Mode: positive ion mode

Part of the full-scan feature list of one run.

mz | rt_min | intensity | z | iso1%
1144.759 | 17.66 | 2.3e1 | - | -
469.932 | 17.67 | 6.8e1 | - | -
554.565 | 17.67 | 1.1e2 | - | -
569.576 | 17.67 | 7.0e1 | - | -
605.908 | 17.67 | 5.1e1 | - | -
1006.763 | 17.67 | 4.4e1 | - | -
1081.857 | 17.67 | 4.4e1 | - | -
507.453 | 17.67 | 3.2e1 | - | -
1246.781 | 17.68 | 9.3e1 | - | -
670.636 | 17.68 | 8.6e1 | - | -
699.657 | 17.68 | 6.7e1 | - | -
617.579 | 17.69 | 1.1e2 | - | -
103.962 | 17.69 | 4.3e1 | - | -
690.684 | 17.70 | 1.2e2 | - | -
629.582 | 17.70 | 9.0e1 | - | -
732.720 | 17.70 | 6.9e1 | - | -
714.691 | 17.70 | 6.8e1 | - | -
663.656 | 17.71 | 1.2e2 | - | -
611.628 | 17.71 | 9.0e1 | - | -
697.639 | 17.71 | 7.3e1 | - | -
561.516 | 17.71 | 7.3e1 | - | -
533.476 | 17.71 | 5.5e1 | - | -
537.929 | 17.71 | 4.0e1 | - | -
421.340 | 17.71 | 3.6e1 | - | -
828.804 | 17.71 | 3.0e1 | - | -
909.803 | 17.71 | 1.8e1 | - | -
619.584 | 17.72 | 1.2e2 | - | -
548.519 | 17.72 | 9.6e1 | - | -
718.699 | 17.72 | 8.3e1 | - | -
487.382 | 17.72 | 3.7e1 | - | -
631.596 | 17.72 | 1.0e2 | - | -
614.568 | 17.72 | 1.0e2 | - | -
560.522 | 17.72 | 9.4e1 | - | -
670.627 | 17.72 | 8.9e1 | - | -
553.544 | 17.72 | 8.5e1 | - | -
605.903 | 17.72 | 5.7e1 | - | -
754.717 | 17.72 | 4.3e1 | - | -
766.735 | 17.72 | 3.8e1 | - | -
698.665 | 17.73 | 7.8e1 | - | -
559.485 | 17.73 | 5.2e1 | - | -
609.458 | 17.73 | 2.8e1 | - | -
768.770 | 17.73 | 2.5e1 | - | -
603.558 | 17.74 | 1.2e2 | - | -
656.613 | 17.74 | 1.0e2 | - | -
601.547 | 17.74 | 9.4e1 | - | -
572.520 | 17.74 | 7.3e1 | - | -
725.652 | 17.74 | 4.1e1 | - | -
688.670 | 17.75 | 1.2e2 | - | -
645.606 | 17.75 | 1.1e2 | - | -
659.618 | 17.75 | 1.1e2 | - | -
522.509 | 17.75 | 9.2e1 | - | -
694.719 | 17.75 | 6.9e1 | - | -
726.707 | 17.75 | 5.2e1 | - | -
1081.831 | 17.75 | 4.3e1 | - | -
480.456 | 17.75 | 3.7e1 | - | -
602.562 | 17.76 | 1.2e2 | - | -
548.509 | 17.76 | 1.2e2 | - | -
677.654 | 17.76 | 1.1e2 | - | -
706.688 | 17.76 | 9.8e1 | - | -
589.534 | 17.76 | 9.2e1 | - | -
679.670 | 17.76 | 8.7e1 | - | -
546.500 | 17.76 | 8.3e1 | - | -
742.721 | 17.76 | 4.9e1 | - | -
756.726 | 17.76 | 4.1e1 | - | -
500.521 | 17.76 | 4.1e1 | - | -
625.519 | 17.76 | 3.6e1 | - | -
536.523 | 17.77 | 1.1e2 | - | -
631.583 | 17.77 | 1.1e2 | - | -
551.532 | 17.77 | 9.2e1 | - | -
575.531 | 17.77 | 8.1e1 | - | -
510.504 | 17.77 | 7.9e1 | - | -
532.485 | 17.77 | 5.6e1 | - | -
612.537 | 17.77 | 5.2e1 | - | -
579.567 | 17.77 | 1.2e2 | - | -
265.968 | 17.77 | 1.1e2 | - | -
565.553 | 17.77 | 9.5e1 | - | -
573.507 | 17.77 | 7.7e1 | - | -
741.878 | 17.77 | 5.8e1 | - | -
498.496 | 17.77 | 4.8e1 | - | -
761.697 | 17.77 | 4.3e1 | - | -
527.541 | 17.77 | 3.9e1 | - | -
686.656 | 17.78 | 1.1e2 | - | -
615.558 | 17.78 | 9.6e1 | - | -
629.566 | 17.78 | 9.4e1 | - | -
522.500 | 17.78 | 9.4e1 | - | -
115.088 | 17.78 | 8.1e1 | - | -
675.667 | 17.79 | 1.0e2 | - | -
146.987 | 17.79 | 1.0e2 | - | -
534.507 | 17.79 | 9.4e1 | - | -
105.961 | 17.81 | 1.1e2 | - | -
486.829 | 17.81 | 9.6e1 | - | -
103.509 | 17.82 | 1.1e2 | - | -
312.894 | 17.82 | 8.7e1 | - | -
108.963 | 17.83 | 3.5e1 | - | -
275.889 | 17.83 | 7.9e1 | - | -
138.984 | 17.83 | 7.1e1 | - | -
126.969 | 17.83 | 6.3e1 | - | -
169.983 | 17.84 | 8.9e1 | - | -
147.972 | 17.84 | 7.7e1 | - | -
300.901 | 17.85 | 1.2e2 | - | -
246.870 | 17.88 | 1.1e2 | - | -
112.960 | 17.88 | 6.2e1 | - | -
144.989 | 17.88 | 5.9e1 | - | -
256.893 | 17.88 | 4.8e1 | - | -
230.883 | 17.88 | 3.1e1 | - | -
100.016 | 17.88 | 1.5e1 | - | -
282.916 | 17.88 | 5.9e1 | - | -
110.523 | 17.88 | 5.3e1 | - | -
213.898 | 17.88 | 3.9e1 | - | -
109.021 | 17.88 | 3.0e1 | - | -
124.965 | 17.88 | 2.3e1 | - | -
122.975 | 17.88 | 1.3e1 | - | -
112.515 | 17.89 | 2.2e1 | - | -
133.932 | 17.90 | 9.9e1 | - | -
129.955 | 17.90 | 3.4e1 | - | -
375.795 | 17.91 | 2.8e1 | - | -
155.995 | 17.92 | 3.5e1 | - | -
142.969 | 17.93 | 1.0e2 | - | -
110.521 | 17.93 | 5.1e1 | - | -
125.970 | 17.93 | 2.5e1 | - | -
408.795 | 17.94 | 1.1e2 | - | -
159.972 | 17.94 | 1.0e2 | - | -
453.788 | 17.94 | 5.8e1 | - | -
138.996 | 17.94 | 3.8e1 | - | -
100.511 | 17.94 | 2.9e1 | - | -
153.948 | 17.94 | 1.5e1 | - | -
151.955 | 17.94 | 2.7e1 | - | -
147.973 | 17.95 | 9.1e1 | - | -
299.899 | 17.96 | 4.2e1 | - | -
142.965 | 17.97 | 7.1e1 | - | -
141.004 | 17.97 | 1.7e1 | - | -
129.966 | 17.97 | 1.5e1 | - | -
527.699 | 17.97 | 1.5e1 | - | -
102.507 | 17.97 | 9.6e0 | - | -
338.851 | 17.98 | 6.8e1 | - | -
223.921 | 17.98 | 3.9e1 | - | -
531.739 | 17.98 | 3.5e1 | - | -
148.472 | 17.98 | 1.4e1 | - | -
114.968 | 17.99 | 7.6e1 | - | -
131.982 | 17.99 | 2.7e1 | - | -
125.472 | 17.99 | 2.4e1 | - | -
345.829 | 17.99 | 1.8e1 | - | -
305.873 | 17.99 | 6.8e1 | - | -
652.664 | 17.99 | 2.0e1 | - | -
103.962 | 17.99 | 1.7e1 | - | -
560.662 | 17.99 | 1.6e1 | - | -
473.760 | 17.99 | 1.4e1 | - | -
144.985 | 18.00 | 5.1e1 | - | -
241.384 | 18.00 | 1.2e1 | - | -
470.737 | 18.00 | 1.1e1 | - | -
159.975 | 18.01 | 1.0e2 | - | -
142.970 | 18.01 | 9.4e1 | - | -
172.001 | 18.01 | 6.3e1 | - | -
506.752 | 18.01 | 1.4e1 | - | -
577.678 | 18.01 | 1.3e1 | - | -
111.975 | 18.02 | 1.1e2 | - | -
180.997 | 18.03 | 2.2e1 | - | -
564.662 | 18.03 | 1.2e1 | - | -
127.975 | 18.03 | 1.0e1 | - | -
139.970 | 18.05 | 9.3e1 | - | -
363.802 | 18.05 | 5.2e1 | - | -
155.997 | 18.05 | 3.3e1 | - | -
256.899 | 18.05 | 2.3e1 | - | -
140.954 | 18.05 | 2.2e1 | - | -
131.931 | 18.05 | 1.9e1 | - | -
293.850 | 18.06 | 7.1e1 | - | -
112.018 | 18.06 | 3.9e1 | - | -
412.760 | 18.06 | 2.5e1 | - | -
117.935 | 18.06 | 1.9e1 | - | -
126.972 | 18.07 | 2.9e1 | - | -
369.755 | 18.07 | 2.4e1 | - | -
117.962 | 18.07 | 1.8e1 | - | -
131.985 | 18.08 | 1.7e1 | - | -
521.702 | 18.08 | 8.1e0 | - | -
115.971 | 18.09 | 5.0e1 | - | -
112.023 | 18.09 | 1.8e1 | - | -
481.736 | 18.09 | 1.6e1 | - | -
338.838 | 18.10 | 5.1e1 | - | -
236.952 | 18.10 | 2.6e1 | - | -
112.961 | 18.10 | 3.8e1 | - | -
105.956 | 18.10 | 1.2e1 | - | -
707.577 | 18.10 | 8.1e0 | - | -
137.988 | 18.11 | 1.0e1 | - | -
210.928 | 18.12 | 2.1e1 | - | -
100.507 | 18.12 | 1.5e1 | - | -
206.929 | 18.13 | 7.1e0 | - | -
126.965 | 18.14 | 1.7e1 | - | -
125.968 | 18.14 | 1.5e1 | - | -
144.938 | 18.16 | 1.1e1 | - | -
142.968 | 18.16 | 6.3e1 | - | -
115.966 | 18.16 | 5.0e1 | - | -
304.894 | 18.16 | 2.0e1 | - | -
211.930 | 18.16 | 1.3e1 | - | -
195.926 | 18.16 | 1.2e1 | - | -
457.771 | 18.17 | 1.2e1 | - | -
700.584 | 18.17 | 6.1e0 | - | -
241.885 | 18.18 | 1.4e1 | - | -
117.930 | 18.18 | 1.2e1 | - | -
103.957 | 18.18 | 1.2e1 | - | -
307.851 | 18.18 | 7.1e0 | - | -
